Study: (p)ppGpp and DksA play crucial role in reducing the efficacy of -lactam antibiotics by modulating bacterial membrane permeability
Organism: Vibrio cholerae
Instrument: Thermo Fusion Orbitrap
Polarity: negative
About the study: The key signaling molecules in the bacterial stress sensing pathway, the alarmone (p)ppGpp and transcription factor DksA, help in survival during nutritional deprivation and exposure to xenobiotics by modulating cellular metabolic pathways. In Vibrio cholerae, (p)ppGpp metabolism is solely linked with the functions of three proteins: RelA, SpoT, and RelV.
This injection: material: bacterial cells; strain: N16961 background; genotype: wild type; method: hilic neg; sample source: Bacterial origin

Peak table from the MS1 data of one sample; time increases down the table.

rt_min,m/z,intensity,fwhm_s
2.00,461.6582,1.0e4,18
2.00,942.6823,9.3e3,18
2.00,840.2498,8.8e3,16
2.00,413.9806,8.1e3,9
2.03,980.0141,4.3e4,18
2.03,409.9864,4.3e4,21
2.03,329.4829,4.1e4,20
2.03,303.9798,3.2e4,20
2.03,356.9831,3.2e4,20
2.03,783.6720,3.2e4,20
2.03,515.9928,3.1e4,20
2.03,697.3303,3.1e4,18
2.03,497.6594,2.9e4,20
2.03,500.3223,2.8e4,14
2.03,480.6573,2.6e4,20
2.03,659.9979,2.4e4,20
2.03,552.6598,2.4e4,12
2.03,834.0126,2.2e4,20
2.03,658.0008,2.2e4,21
2.03,461.9912,2.1e4,20
2.03,481.9887,2.0e4,21
2.03,766.0046,2.0e4,20
2.03,331.4800,2.0e4,20
2.03,872.0105,1.9e4,23
2.03,216.9055,1.8e4,30
2.03,490.4898,1.8e4,20
2.03,436.4878,1.7e4,18
2.03,246.9825,1.6e4,23
2.03,437.4865,1.5e4,16
2.03,842.3192,1.5e4,25
2.03,984.0095,1.5e4,12
2.03,877.2596,1.4e4,18
2.03,836.3427,1.4e4,16
2.03,438.4850,1.4e4,18
2.03,928.3422,1.3e4,20
2.03,357.9816,1.3e4,20
2.03,768.6671,1.3e4,20
2.03,606.9945,1.3e4,12
2.03,623.9964,1.2e4,20
2.03,819.0072,1.2e4,20
2.03,820.3400,1.1e4,16
2.03,749.6674,1.1e4,16
2.03,198.0539,1.0e4,14
2.03,589.3264,9.7e3,18
2.03,661.9950,9.3e3,16
2.03,988.9879,7.5e3,23
2.06,696.6645,4.2e4,20
2.06,980.6799,4.0e4,20
2.06,354.9860,3.1e4,20
2.06,835.5108,3.0e4,16
2.06,767.3351,3.0e4,18
2.06,766.6699,2.7e4,18
2.06,676.9997,2.7e4,20
2.06,873.3418,2.7e4,18
2.06,942.0161,2.6e4,11
2.06,872.6766,2.6e4,18
2.06,871.3451,2.2e4,14
2.06,874.0074,2.2e4,21
2.06,782.3406,2.2e4,20
2.06,697.9960,2.0e4,16
2.06,842.9858,1.9e4,23
2.06,661.3286,1.9e4,16
2.06,327.4859,1.9e4,21
2.06,786.3347,1.8e4,20
2.06,927.0109,1.8e4,21
2.06,768.0015,1.8e4,21
2.06,516.6586,1.7e4,18
2.06,804.0023,1.7e4,16
2.06,640.9987,1.7e4,12
2.06,91.9665,1.7e4,18
2.06,482.6543,1.6e4,18
2.06,950.7430,1.6e4,25
2.06,841.3354,1.6e4,21
2.06,435.4894,1.5e4,20
2.06,444.6563,1.5e4,20
2.06,870.6790,1.5e4,20
2.06,926.3465,1.5e4,16
2.06,943.7635,1.4e4,21
2.06,876.0060,1.4e4,11
2.06,890.5108,1.4e4,20
2.06,781.6748,1.3e4,18
2.06,925.0141,1.3e4,16
2.06,836.2583,1.3e4,12
2.06,876.2622,1.3e4,16
2.06,515.3270,1.2e4,20
2.06,518.6554,1.2e4,16
2.06,604.9970,1.2e4,18
2.06,656.6698,1.1e4,18
2.06,781.0092,8.9e3,20
2.06,747.0061,8.7e3,14
2.06,505.9672,8.2e3,25
2.06,946.6764,7.6e3,12
2.09,979.3482,4.8e4,14
2.09,74.9400,4.8e4,20
2.09,499.6566,4.1e4,20
2.09,498.9908,4.1e4,20
2.09,82.9717,3.8e4,18
2.09,784.3377,3.7e4,16
2.09,106.9226,3.6e4,20
2.09,127.9432,3.6e4,20
2.09,460.9926,3.5e4,20
2.09,498.3251,3.4e4,20
2.09,328.4844,3.3e4,20
2.09,218.9409,3.2e4,21
2.09,108.9196,3.2e4,20
2.09,785.0033,3.1e4,20
2.09,676.3340,3.0e4,18
2.09,248.9795,3.0e4,20
2.09,96.9874,3.0e4,18
2.09,407.9893,2.8e4,18
2.09,692.6704,2.7e4,16
2.09,978.0174,2.6e4,16
2.09,675.6683,2.4e4,20
2.09,765.3384,2.4e4,16
2.09,834.6783,2.3e4,18
2.09,411.9834,2.3e4,20
2.09,730.0029,2.3e4,18
2.09,355.9845,2.2e4,18
2.09,802.6715,2.2e4,11
2.09,875.3391,2.2e4,14
2.09,730.6683,2.2e4,14
2.09,660.6634,2.1e4,20
2.09,982.6769,2.1e4,23
2.09,837.2578,2.1e4,20
2.09,250.9766,2.1e4,18
2.09,732.0005,2.0e4,20
2.09,801.3399,2.0e4,16
2.09,802.0048,2.0e4,20
2.09,838.3399,1.9e4,20
2.09,657.3352,1.8e4,18
2.09,803.3370,1.8e4,18
2.09,641.6646,1.8e4,21
2.09,692.0047,1.8e4,20
2.09,642.3298,1.8e4,21
2.09,944.7619,1.7e4,18
2.09,408.9877,1.7e4,20
2.09,842.7393,1.7e4,23
2.09,358.9801,1.7e4,18
2.09,983.3427,1.5e4,20
2.09,700.9777,1.4e4,25
2.09,930.2630,1.4e4,18
2.09,640.3327,1.4e4,21
2.09,944.6792,1.4e4,18
2.09,466.9837,1.3e4,20
2.09,943.3472,1.3e4,20
2.09,675.0024,1.3e4,21
2.09,800.0082,1.3e4,20
2.09,949.2451,1.3e4,23
2.09,987.6559,1.2e4,23
2.09,893.0067,1.2e4,18
2.09,639.6674,1.2e4,16
2.09,501.6534,1.2e4,14
2.09,428.3195,1.2e4,14
2.09,932.2601,1.2e4,16
2.09,446.6533,1.1e4,16
2.09,605.6630,1.1e4,9
2.09,747.6710,1.1e4,16
2.09,818.3421,1.1e4,12
2.09,976.6863,1.1e4,14
2.09,554.6565,1.1e4,9
2.09,513.9959,1.1e4,21
2.09,496.3283,1.0e4,16
2.09,821.0046,1.0e4,18
2.09,947.7496,9.9e3,23
2.09,917.5111,9.8e3,21
2.09,733.3315,9.6e3,14
2.09,570.9932,9.0e3,18
2.09,339.9476,8.7e3,25
2.09,340.9461,8.0e3,21
2.09,941.0173,7.2e3,11
2.12,301.9828,4.4e4,20
2.12,982.0114,3.8e4,16
2.12,330.4815,3.4e4,20
2.12,658.6663,3.2e4,14
2.12,978.6828,3.0e4,21
2.12,365.2466,2.7e4,11
2.12,659.3319,2.6e4,18
2.12,677.6655,2.5e4,20
2.12,551.9942,2.4e4,20
2.12,678.3311,2.3e4,20
2.12,220.9379,2.2e4,20
2.12,302.9813,2.1e4,18
2.12,500.9877,2.1e4,20
2.12,489.4913,1.9e4,20
2.12,496.9937,1.7e4,21
2.12,199.9703,1.6e4,20
2.12,305.9769,1.6e4,21
2.12,299.9858,1.6e4,18
2.12,300.9843,1.6e4,14
2.12,382.4862,1.5e4,18
2.12,986.3253,1.3e4,25
2.12,110.9167,1.3e4,16
2.12,927.6769,1.3e4,21
2.12,445.9874,1.2e4,9
2.12,445.3217,1.2e4,21
2.12,276.4797,1.2e4,21
2.12,176.8433,1.1e4,32
2.12,700.3127,1.0e4,27
2.12,434.4911,9.9e3,14
2.12,443.9906,9.8e3,16
